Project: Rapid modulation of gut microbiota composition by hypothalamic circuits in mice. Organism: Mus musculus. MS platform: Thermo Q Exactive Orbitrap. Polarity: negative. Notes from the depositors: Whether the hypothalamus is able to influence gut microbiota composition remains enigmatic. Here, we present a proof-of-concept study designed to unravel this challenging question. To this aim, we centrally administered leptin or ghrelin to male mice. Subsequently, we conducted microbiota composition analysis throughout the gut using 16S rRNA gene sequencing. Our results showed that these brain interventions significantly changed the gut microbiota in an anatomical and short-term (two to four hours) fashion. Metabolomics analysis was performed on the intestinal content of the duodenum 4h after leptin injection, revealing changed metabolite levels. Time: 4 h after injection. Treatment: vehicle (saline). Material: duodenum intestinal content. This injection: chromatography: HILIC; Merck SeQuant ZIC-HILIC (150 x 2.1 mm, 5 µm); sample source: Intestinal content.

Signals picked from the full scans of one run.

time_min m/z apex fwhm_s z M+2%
12.05 453.3048 2.3e4 16 - -
12.10 86.0001 3.2e5 93 - -
12.10 149.0466 2.7e5 13 - -
12.10 71.0139 2.6e5 52 - -
12.10 345.1781 1.1e5 13 - -
12.10 255.9840 6.3e4 13 - -
12.10 275.0884 5.6e4 10 - -
12.10 208.0548 5.4e4 45 - -
12.10 136.0376 4.8e4 29 - -
12.10 172.0625 4.1e4 22 - -
12.10 274.1040 3.3e4 26 - -
12.10 166.0155 2.4e4 48 - -
12.16 207.0451 4.9e5 13 - -
12.16 200.0184 3.7e5 13 - -
12.16 505.2256 3.3e5 13 - -
12.16 101.0255 3.1e5 71 - -
12.16 246.1096 2.4e5 16 - -
12.16 222.0000 2.0e5 13 - -
12.16 361.1730 1.5e5 13 - -
12.16 217.0081 1.4e5 16 - -
12.16 66.0097 1.1e5 58 - -
12.16 205.0288 3.8e4 16 - -
12.21 549.1660 6.1e5 10 1 -
12.21 128.9609 3.7e5 93 - -
12.21 347.1573 1.8e5 13 - -
12.21 90.9968 1.2e5 16 - -
12.21 142.9828 1.0e5 39 - -
12.21 96.0099 7.5e4 84 - -
12.21 226.9968 7.3e4 42 - -
12.21 178.9782 5.8e4 80 - -
12.21 109.0420 4.9e4 26 - -
12.21 69.0095 4.0e4 80 - -
12.21 125.0257 3.8e4 48 - -
12.26 216.0994 4.7e5 10 - -
12.26 214.0492 1.4e5 10 - -
12.26 130.9312 9.5e4 93 - -
12.26 418.1944 5.3e4 35 - -
12.26 126.0210 4.8e4 80 - -
12.26 345.1418 3.8e4 19 - -
12.26 146.0835 3.7e4 71 - -
12.32 229.0121 2.7e5 19 - -
12.32 135.9721 9.0e4 84 - -
12.32 203.9373 6.7e4 87 - -
12.32 273.1201 5.0e4 16 - -
12.32 185.0131 4.4e4 39 - -
12.32 162.0783 3.2e4 58 - -
12.37 317.1467 5.1e5 13 - -
12.37 202.0840 5.1e5 13 - -
12.37 247.0935 2.6e5 13 - -
12.37 347.0402 2.4e5 16 - -
12.37 91.0286 1.9e5 29 - -
12.37 163.0411 6.9e4 26 - -
12.37 82.9546 6.0e4 39 - -
12.37 82.9466 4.5e4 48 - -
12.37 181.0727 3.5e4 42 - -
12.37 313.2385 3.4e4 19 - -
12.37 174.9565 3.3e4 26 - -
12.37 192.0675 2.4e4 22 - -
12.42 129.9770 2.6e5 32 - -
12.42 235.9538 2.1e5 23 - -
12.42 203.0680 2.0e5 29 - -
12.42 218.9641 2.0e5 32 - -
12.42 172.9587 1.5e5 26 - -
12.42 435.1195 1.2e5 13 - -
12.42 119.9482 6.9e4 26 - -
12.42 153.0316 4.3e4 36 - -
12.42 224.0412 2.2e4 19 - -
12.48 140.9873 4.3e5 71 - -
12.48 68.9958 3.8e5 61 - -
12.48 91.0275 3.8e5 55 - -
12.48 238.0684 2.8e5 10 - -
12.48 243.0598 1.5e5 10 - -
12.48 254.0153 1.3e5 23 - -
12.48 182.9976 1.1e5 39 - -
12.48 208.9350 8.4e4 23 - -
12.48 134.0009 6.9e4 64 - -
12.48 162.9835 5.5e4 84 - -
12.48 130.9587 5.3e4 39 - -
12.48 118.9054 4.5e4 74 - -
12.48 125.0007 4.2e4 52 - -
12.48 185.0575 4.1e4 26 - -
12.48 258.9155 3.8e4 26 - -
12.48 122.9770 2.9e4 16 - -
12.53 549.1659 4.7e5 13 - -
12.53 300.0490 3.9e5 19 - -
12.53 404.1788 1.8e5 13 - -
12.53 331.1260 1.6e5 13 - -
12.53 217.9923 9.6e4 23 - -
12.53 133.0092 8.3e4 48 - -
12.59 242.0761 7.0e5 13 - -
12.59 229.0054 8.1e4 45 - -
12.64 182.9973 1.3e5 48 - -
12.64 304.1150 8.7e4 23 - -
12.64 303.1307 7.9e4 29 - -
12.64 144.9245 4.0e4 42 - -
12.64 227.0776 3.6e4 42 - -
12.64 158.0469 3.0e4 23 - -
12.64 187.0733 2.6e4 36 - -
12.69 496.3246 7.5e4 16 - -
12.69 92.0107 7.4e4 13 - -
12.69 281.2485 3.2e4 45 - -
12.69 274.0230 2.8e4 16 - -
12.75 282.0358 8.8e5 13 - -
12.75 246.1095 3.7e5 13 - -
12.75 487.2152 2.1e5 13 - -
12.75 140.0132 2.0e5 10 - -
12.75 451.2673 1.4e5 16 - -
12.75 152.9970 9.3e4 16 - -
12.75 317.0101 4.3e4 35 - -
12.75 432.1744 3.5e4 13 - -
12.75 188.9428 3.4e4 32 - -
12.80 232.0940 4.1e5 13 - -
12.80 312.0254 3.0e5 10 - -
12.80 133.0206 1.8e5 68 - -
12.80 276.1199 1.6e5 16 - -
12.80 91.9910 6.3e4 48 - -
12.85 134.8663 3.0e5 38 - -
12.85 274.1043 2.2e5 13 - -
12.85 187.9426 2.2e5 45 - -
12.85 133.0103 1.8e5 48 - -
12.85 78.9592 1.2e5 19 - -
12.85 159.0674 5.0e4 84 - -
12.85 186.9346 4.5e4 42 - -
12.91 194.9472 7.0e5 16 - -
12.91 115.0049 6.5e5 58 - -
12.91 164.9580 5.7e5 32 - -
12.91 91.0283 3.5e5 22 - -
12.91 159.9663 3.2e5 19 - -
12.91 216.9289 2.0e5 26 - -
12.91 232.9317 2.0e5 48 1 -
12.91 174.9477 1.9e5 16 - -
12.91 176.9369 1.8e5 10 - -
12.91 136.8643 1.3e5 38 - -
12.91 229.9375 1.1e5 48 - -
12.91 191.0205 6.2e4 32 - -
12.91 260.0886 6.1e4 26 - -
12.91 168.9821 5.7e4 58 - -
12.91 329.0729 5.2e4 19 - -
12.91 325.2386 4.8e4 135 - -
12.91 207.0152 4.7e4 16 - -
12.96 175.0733 7.4e5 13 - -
12.96 133.0211 2.0e5 19 - -
12.96 74.0249 1.9e5 64 - -
12.96 259.0221 1.4e5 23 - -
12.96 314.9055 9.4e4 16 - -
12.96 333.1419 7.5e4 29 - -
12.96 224.0782 6.9e4 54 - -
12.96 157.9772 6.6e4 29 - -
12.96 130.9586 6.3e4 29 - -
12.96 336.8873 5.7e4 19 - -
12.96 183.0052 4.8e4 71 - -
12.96 133.0567 4.4e4 55 - -
12.96 304.2362 4.0e4 74 - -
12.96 190.0189 4.0e4 19 - -
13.01 216.0994 7.4e5 13 - -
13.01 131.0474 5.3e5 16 - -
13.01 161.0578 9.3e4 13 - -
13.01 180.9319 6.3e4 26 - -
13.01 284.9156 4.5e4 22 - -
13.01 390.8702 3.2e4 29 - -
13.01 82.9467 2.9e4 38 - -
13.07 165.0414 4.4e5 90 1 -
13.07 132.8691 4.3e5 38 - -
13.07 276.1199 3.4e5 13 1 -
13.07 187.1096 3.2e5 48 - -
13.07 175.0257 2.7e5 35 - -
13.07 201.1252 2.6e5 144 - -
13.07 83.0256 1.8e5 90 - -
13.07 339.1159 1.6e5 19 - -
13.07 235.9538 1.4e5 26 - -
13.07 232.9444 1.2e5 29 - -
13.07 149.0477 1.0e5 128 - -
13.07 66.0097 1.0e5 32 - -
13.07 90.9896 9.3e4 48 - -
13.07 217.9923 8.1e4 19 - -
13.07 136.0527 6.9e4 26 - -
13.07 233.9303 6.7e4 38 - -
13.07 109.0420 6.7e4 151 - -
13.07 125.0257 6.6e4 16 - -
13.07 172.0989 6.2e4 51 - -
13.07 267.9526 6.0e4 39 - -
13.07 114.0208 5.0e4 29 - -
13.07 164.0293 4.4e4 74 - -
13.07 98.0254 4.1e4 45 - -
13.07 273.9418 4.0e4 22 - -
13.07 155.0473 4.0e4 64 - -
13.07 156.0676 3.7e4 29 - -
13.07 434.1899 3.7e4 19 - -
13.07 138.0321 2.8e4 29 - -
13.07 238.0207 2.8e4 26 - -
13.07 174.0417 2.8e4 35 - -
13.12 233.0782 2.7e5 13 - -
13.12 181.9481 1.3e5 29 - -
13.12 317.1469 1.2e5 13 - -
13.12 363.1521 1.0e5 13 - -
13.12 116.9299 9.0e4 19 - -
13.12 371.2669 7.7e4 54 - -
13.12 437.2516 7.0e4 16 - -
13.12 154.9294 6.1e4 26 - -
13.12 248.9605 5.5e4 16 - -
